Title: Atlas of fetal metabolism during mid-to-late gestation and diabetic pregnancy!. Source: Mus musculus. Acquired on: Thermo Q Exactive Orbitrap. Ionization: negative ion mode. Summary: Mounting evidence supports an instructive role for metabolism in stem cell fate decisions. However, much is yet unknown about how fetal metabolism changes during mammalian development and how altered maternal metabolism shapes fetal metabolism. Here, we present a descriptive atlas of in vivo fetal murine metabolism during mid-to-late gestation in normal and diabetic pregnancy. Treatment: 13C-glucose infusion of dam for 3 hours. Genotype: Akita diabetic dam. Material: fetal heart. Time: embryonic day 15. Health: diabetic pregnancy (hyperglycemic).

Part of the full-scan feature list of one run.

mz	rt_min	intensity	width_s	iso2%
340.059	6.91	3.9e4	13	-
218.940	6.91	3.9e4	19	-
330.061	6.91	3.8e4	22	-
96.983	6.91	3.6e4	61	-
236.077	6.91	3.1e4	16	-
314.072	6.91	2.5e4	13	-
134.864	6.91	2.5e4	16	-
468.152	6.91	2.5e4	16	-
405.151	6.91	2.3e4	16	-
307.043	6.91	2.1e4	16	-
256.113	6.96	2.2e5	19	-
290.088	6.96	1.9e5	19	-
160.060	6.96	1.7e5	22	-
326.064	6.96	1.7e5	16	-
490.177	6.96	1.5e5	16	-
191.055	6.96	1.4e5	29	-
250.050	6.96	1.2e5	22	-
136.890	6.96	1.2e5	22	-
245.032	6.96	1.1e5	19	-
257.054	6.96	1.0e5	19	-
283.114	6.96	9.6e4	19	-
391.017	6.96	9.4e4	22	-
139.983	6.96	8.8e4	28	-
316.080	6.96	8.0e4	16	-
321.001	6.96	6.8e4	19	-
299.993	6.96	6.7e4	13	-
216.030	6.96	6.6e4	19	-
319.004	6.96	6.4e4	19	-
431.103	6.96	5.0e4	16	-
245.026	6.96	4.2e4	16	-
206.102	6.96	4.1e4	16	-
245.064	6.96	3.8e4	16	-
132.056	6.96	3.7e4	13	-
259.051	6.96	3.4e4	13	-
285.120	6.96	3.3e4	13	-
182.946	6.96	2.8e4	144	-
182.976	6.96	2.1e4	122	-
176.009	7.01	1.4e5	19	-
189.087	7.01	1.2e5	25	-
258.982	7.01	1.1e5	44	-
272.062	7.01	1.0e5	19	-
192.050	7.01	9.8e4	22	-
426.129	7.01	8.8e4	28	-
209.029	7.01	7.0e4	34	-
336.110	7.01	5.4e4	13	-
321.049	7.01	5.4e4	22	-
178.006	7.01	5.2e4	13	-
118.063	7.01	4.1e4	16	-
293.010	7.01	3.1e4	13	-
447.198	7.01	3.0e4	19	-
181.028	7.07	2.1e5	28	-
413.110	7.07	1.9e5	16	-
161.008	7.07	1.7e5	37	-
260.980	7.07	1.3e5	22	-
369.121	7.07	1.2e5	22	-
457.136	7.07	9.1e4	22	-
350.030	7.07	8.3e4	13	-
371.083	7.07	6.9e4	28	-
385.116	7.07	6.6e4	16	-
435.135	7.07	5.3e4	22	-
216.050	7.07	5.2e4	22	-
178.071	7.07	5.0e4	91	-
176.056	7.07	4.0e4	28	-
300.130	7.07	3.9e4	16	-
179.019	7.07	3.6e4	31	-
221.066	7.07	2.8e4	16	-
375.153	7.12	1.5e5	13	-
549.174	7.12	1.4e5	16	-
116.927	7.12	7.4e4	37	-
215.070	7.12	5.7e4	18	-
466.169	7.12	5.7e4	13	-
72.008	7.12	5.0e4	22	-
423.157	7.12	4.7e4	16	-
215.009	7.12	4.5e4	87	-
472.132	7.12	4.4e4	25	-
179.034	7.12	4.3e4	16	-
118.036	7.12	4.3e4	19	-
191.066	7.12	2.6e4	19	-
354.072	7.12	2.5e4	13	-
302.101	7.17	1.5e5	18	-
396.119	7.17	1.3e5	22	-
428.109	7.17	1.0e5	16	-
513.197	7.17	9.3e4	12	-
182.937	7.17	9.2e4	112	-
78.957	7.17	8.5e4	19	-
182.988	7.17	8.0e4	34	-
318.033	7.17	7.9e4	22	-
358.135	7.17	7.4e4	13	-
331.071	7.17	5.9e4	25	-
376.137	7.17	5.9e4	12	-
170.981	7.17	5.7e4	16	-
301.124	7.17	5.7e4	12	-
177.040	7.17	4.7e4	28	-
318.121	7.17	4.0e4	12	-
430.156	7.17	3.8e4	13	-
141.016	7.17	3.1e4	16	-
442.122	7.17	2.9e4	25	-
79.524	7.17	2.9e4	12	-
94.969	7.17	2.3e4	25	-
299.101	7.22	2.2e5	18	-
359.119	7.22	2.2e5	18	-
220.039	7.22	2.0e5	22	-
220.048	7.22	1.9e5	38	-
103.998	7.22	1.7e5	260	-
334.125	7.22	1.5e5	12	-
316.116	7.22	1.4e5	16	-
328.116	7.22	1.2e5	16	-
152.995	7.22	1.2e5	18	-
195.079	7.22	8.1e4	37	-
229.083	7.22	8.0e4	25	-
347.075	7.22	7.9e4	22	-
316.145	7.22	7.8e4	12	-
125.000	7.22	7.4e4	18	-
346.127	7.22	7.3e4	12	-
222.046	7.22	7.2e4	25	-
403.135	7.22	6.8e4	19	-
341.149	7.22	6.3e4	12	-
123.047	7.22	5.8e4	34	-
306.100	7.22	5.2e4	22	-
216.994	7.22	5.0e4	16	-
349.161	7.22	4.9e4	12	-
217.063	7.22	4.1e4	19	-
361.007	7.22	3.1e4	25	-
92.033	7.27	2.1e5	34	-
185.075	7.27	1.9e5	31	-
131.034	7.27	1.6e5	43	-
155.009	7.27	1.5e5	22	-
277.058	7.27	1.5e5	15	-
282.065	7.27	1.2e5	25	-
372.129	7.27	8.2e4	25	-
205.034	7.27	8.1e4	21	-
184.061	7.27	8.0e4	66	-
105.037	7.27	7.7e4	34	-
88.029	7.27	6.1e4	9	-
417.188	7.27	6.0e4	18	-
215.116	7.27	5.7e4	16	-
120.037	7.27	5.7e4	53	-
547.168	7.27	5.4e4	12	-
327.086	7.27	5.2e4	18	-
243.029	7.27	4.5e4	22	-
330.076	7.27	3.9e4	37	-
230.019	7.27	3.4e4	12	-
311.098	7.27	2.9e4	18	-
242.051	7.33	2.1e5	28	-
231.098	7.33	1.9e5	25	-
436.112	7.33	1.4e5	28	-
636.175	7.33	1.4e5	12	-
297.972	7.33	1.3e5	37	-
159.065	7.33	1.2e5	25	-
118.040	7.33	1.2e5	34	-
511.160	7.33	1.1e5	9	-
370.114	7.33	1.0e5	22	-
179.996	7.33	7.9e4	28	-
152.043	7.33	6.5e4	15	-
255.076	7.33	5.6e4	12	-
380.091	7.33	5.1e4	15	-
382.048	7.33	4.6e4	22	-
182.065	7.33	4.6e4	25	-
138.981	7.33	3.7e4	12	-
405.117	7.33	3.6e4	15	-
206.009	7.33	3.5e4	37	-
149.054	7.33	3.3e4	12	-
261.131	7.33	3.2e4	12	-
162.040	7.33	2.7e4	28	-
631.141	7.37	1.4e5	12	-
407.080	7.37	1.1e5	15	-
433.132	7.37	1.1e5	28	-
112.050	7.37	1.1e5	62	-
198.007	7.37	1.1e5	34	-
88.048	7.37	8.6e4	19	-
222.061	7.37	8.3e4	28	-
632.117	7.37	6.5e4	15	-
95.013	7.37	6.4e4	28	-
507.101	7.37	5.5e4	12	-
131.058	7.37	5.4e4	19	-
312.086	7.37	5.1e4	22	-
224.056	7.37	5.1e4	19	-
527.087	7.37	4.2e4	15	-
755.134	7.42	1.9e5	15	-
880.149	7.42	1.6e5	18	-
228.081	7.42	9.2e4	25	-
125.017	7.42	9.1e4	19	-
313.135	7.42	9.0e4	28	-
197.975	7.42	6.0e4	34	-
106.979	7.42	5.9e4	12	-
167.065	7.42	5.3e4	34	-
81.952	7.42	5.3e4	24	-
434.135	7.42	5.2e4	24	-
128.006	7.42	5.0e4	22	-
207.989	7.42	4.5e4	34	-
175.060	7.42	4.2e4	56	-
329.124	7.42	4.1e4	75	-
492.120	7.42	3.4e4	18	-
335.095	7.48	1.9e5	40	-
201.070	7.48	1.1e5	28	-
279.077	7.48	9.1e4	37	-
167.996	7.48	7.4e4	19	-
150.022	7.48	7.2e4	25	-
272.044	7.48	6.4e4	28	-
187.071	7.48	6.4e4	28	-
128.001	7.48	4.2e4	22	-
937.600	7.48	3.9e4	16	-
585.124	7.48	3.7e4	31	-
425.110	7.48	3.4e4	34	-
374.036	7.53	1.8e5	24	-
145.054	7.53	9.7e4	12	-
389.120	7.53	9.4e4	47	-
145.079	7.53	9.2e4	16	-
249.063	7.53	9.1e4	18	-
438.149	7.53	6.4e4	24	-
331.145	7.53	5.3e4	19	-
387.071	7.53	4.1e4	22	-
149.986	7.53	3.6e4	16	-
842.164	7.53	3.3e4	15	-
184.987	7.53	3.0e4	22	-
262.057	7.58	1.7e5	28	-
999.109	7.58	1.5e5	22	-
124.028	7.58	1.4e5	19	-
382.103	7.58	1.4e5	25	-
811.587	7.58	7.9e4	16	-
270.029	7.58	5.8e4	31	-
93.971	7.58	5.4e4	19	-
190.014	7.58	4.9e4	22	-
123.901	7.58	3.9e4	84	-
285.022	7.58	3.8e4	19	-
401.100	7.58	3.5e4	22	-
405.081	7.58	3.1e4	19	-
460.109	7.58	2.1e4	31	-
276.085	7.63	1.6e5	25	-
148.071	7.63	1.2e5	22	-
123.967	7.63	1.0e5	25	-
146.058	7.63	9.6e4	25	-
96.976	7.63	8.1e4	386	-
311.109	7.63	7.5e4	19	-
80.964	7.63	7.2e4	357	-
110.007	7.63	6.0e4	22	-
202.035	7.63	6.0e4	25	-
241.011	7.63	5.9e4	25	-
771.061	7.63	5.8e4	25	-
125.034	7.63	5.4e4	19	-
273.075	7.63	5.4e4	22	-
358.081	7.63	4.7e4	15	-
490.150	7.63	3.6e4	12	-
467.055	7.63	3.2e4	19	-
361.092	7.68	2.1e5	22	-
113.034	7.68	1.7e5	25	-
73.568	7.68	1.6e5	19	-
365.135	7.68	1.1e5	19	-
188.103	7.68	8.0e4	25	-
116.034	7.68	7.1e4	59	-
167.043	7.68	6.7e4	28	-
596.084	7.68	5.5e4	22	-
721.099	7.68	5.3e4	19	-
273.000	7.68	5.2e4	37	-
846.113	7.68	5.0e4	19	-
73.567	7.68	4.8e4	25	-
771.121	7.68	4.5e4	16	-
253.056	7.68	4.4e4	28	-
382.121	7.68	3.8e4	16	-
73.679	7.68	3.7e4	12	-
266.088	7.73	2.2e5	25	-
912.131	7.73	2.1e5	19	14
521.033	7.73	1.5e5	28	-
391.102	7.73	1.4e5	16	-
466.123	7.73	1.2e5	19	-
569.186	7.73	1.2e5	19	-
646.047	7.73	8.6e4	28	-
321.130	7.73	7.6e4	22	-
292.059	7.73	7.5e4	22	-
121.040	7.73	6.9e4	34	-
298.028	7.73	6.6e4	16	-
343.081	7.73	6.5e4	19	-
396.018	7.73	6.0e4	31	-
286.978	7.73	5.5e4	37	-
896.075	7.73	4.5e4	19	-
667.122	7.73	3.3e4	12	-
260.041	7.73	3.2e4	34	-
255.009	7.73	3.0e4	19	-
418.000	7.73	2.5e4	12	-
444.172	7.79	1.9e5	19	-
471.104	7.79	1.7e5	19	-
418.113	7.79	1.6e5	16	-
196.028	7.79	1.4e5	22	-
786.118	7.79	1.4e5	12	-
341.108	7.79	1.4e5	25	-
399.094	7.79	1.2e5	22	-
221.076	7.79	5.9e4	16	-
193.035	7.79	5.6e4	43	-
242.097	7.79	5.5e4	19	-
474.109	7.79	3.5e4	19	-
334.027	7.79	3.3e4	12	-
189.040	7.79	2.1e4	46	-
264.109	7.84	2.1e5	22	-
536.089	7.84	1.6e5	19	-
377.001	7.84	1.2e5	19	-
431.090	7.84	1.2e5	19	-
173.044	7.84	5.1e4	71	-
558.070	7.84	4.7e4	19	-
433.056	7.89	2.2e5	19	-
417.094	7.89	2.1e5	19	-
482.118	7.89	1.4e5	15	-
823.156	7.89	1.1e5	12	-
580.168	7.89	1.0e5	12	-
414.085	7.89	5.6e4	16	-
505.133	7.89	4.3e4	12	-
468.010	7.89	3.9e4	12	-
184.952	7.89	2.7e4	19	-
105.935	7.89	2.1e4	389	-
209.012	7.94	1.9e5	25	-
308.042	7.94	1.8e5	21	-
286.047	7.94	1.8e5	21	-
698.141	7.94	1.4e5	15	-
149.054	7.94	1.2e5	12	-
286.091	7.94	9.6e4	21	-
324.094	7.94	9.1e4	25	-
339.062	7.94	9.0e4	15	-
628.176	7.94	7.5e4	18	-
611.160	7.94	6.9e4	12	-
553.155	7.94	6.7e4	15	-
278.052	7.94	6.6e4	65	-
390.034	7.94	6.2e4	25	-
136.990	7.94	6.1e4	22	-
460.025	7.94	5.8e4	12	-
496.079	7.94	5.0e4	12	-
523.144	7.94	4.9e4	15	-
387.078	7.94	4.9e4	15	-
704.161	7.94	3.9e4	12	-
183.029	7.94	3.8e4	69	-
594.181	7.94	3.6e4	15	-
308.072	7.94	3.1e4	12	-
94.990	7.94	2.5e4	76	-
224.082	7.94	2.5e4	509	-
316.115	7.94	2.2e4	19	-
307.073	8.00	1.8e5	22	-
595.109	8.00	1.7e5	18	-
594.140	8.00	1.5e5	18	-
302.055	8.00	1.4e5	18	-
145.049	8.00	1.4e5	25	-
593.143	8.00	1.4e5	18	-
71.515	8.00	1.3e5	25	-
290.062	8.00	1.2e5	18	-
576.138	8.00	1.2e5	15	-
501.115	8.00	1.1e5	15	-
293.042	8.00	8.6e4	21	-
182.955	8.00	8.5e4	47	-
131.000	8.00	7.6e4	18	-
271.060	8.00	7.1e4	18	-
860.194	8.00	6.6e4	12	-
497.148	8.00	6.5e4	25	-
130.040	8.00	5.8e4	12	-
136.006	8.00	5.6e4	21	-
152.534	8.00	4.9e4	18	-
166.010	8.00	3.0e4	12	-
178.016	8.00	2.8e4	12	-
182.978	8.00	2.6e4	141	-
251.052	8.00	2.4e4	28	-
314.062	8.00	2.3e4	15	-
312.056	8.00	2.3e4	12	-
200.003	8.00	2.2e4	19	-
144.005	8.04	2.1e5	65	-
756.193	8.04	2.0e5	15	-
455.095	8.04	1.4e5	22	-
286.107	8.04	1.2e5	22	-
291.083	8.04	1.1e5	15	-
286.025	8.04	8.8e4	21	-
292.067	8.04	8.6e4	31	-
364.037	8.04	7.6e4	18	-
762.213	8.04	6.0e4	15	-
684.180	8.04	5.7e4	12	-
398.052	8.04	4.6e4	12	-
778.175	8.04	4.2e4	15	-
292.094	8.04	4.1e4	15	-
292.027	8.04	4.0e4	18	-
292.070	8.04	3.7e4	15	-
454.126	8.04	3.5e4	12	-
182.946	8.04	2.8e4	37	-
254.249	8.04	2.7e4	218	-
72.008	8.04	2.1e4	31	-
185.081	8.04	2.0e4	89	-
313.035	8.04	2.0e4	18	-
204.051	8.09	2.2e5	18	-
74.023	8.09	2.0e5	25	-
175.024	8.09	2.0e5	18	-
146.091	8.09	1.8e5	15	-
146.050	8.09	1.3e5	28	-
146.020	8.09	1.0e5	9	-
152.001	8.09	1.0e5	18	-
146.068	8.09	9.4e4	18	-
397.114	8.09	9.3e4	18	-
146.057	8.09	8.9e4	18	-
441.100	8.09	7.4e4	15	-
361.101	8.09	7.3e4	15	-
285.994	8.09	6.6e4	25	-
190.035	8.09	6.4e4	47	-
939.258	8.09	6.2e4	12	-
250.093	8.09	6.0e4	22	-
286.122	8.09	5.5e4	21	-
472.135	8.09	5.1e4	15	-
300.039	8.09	5.0e4	22	-
96.958	8.09	4.3e4	22	-
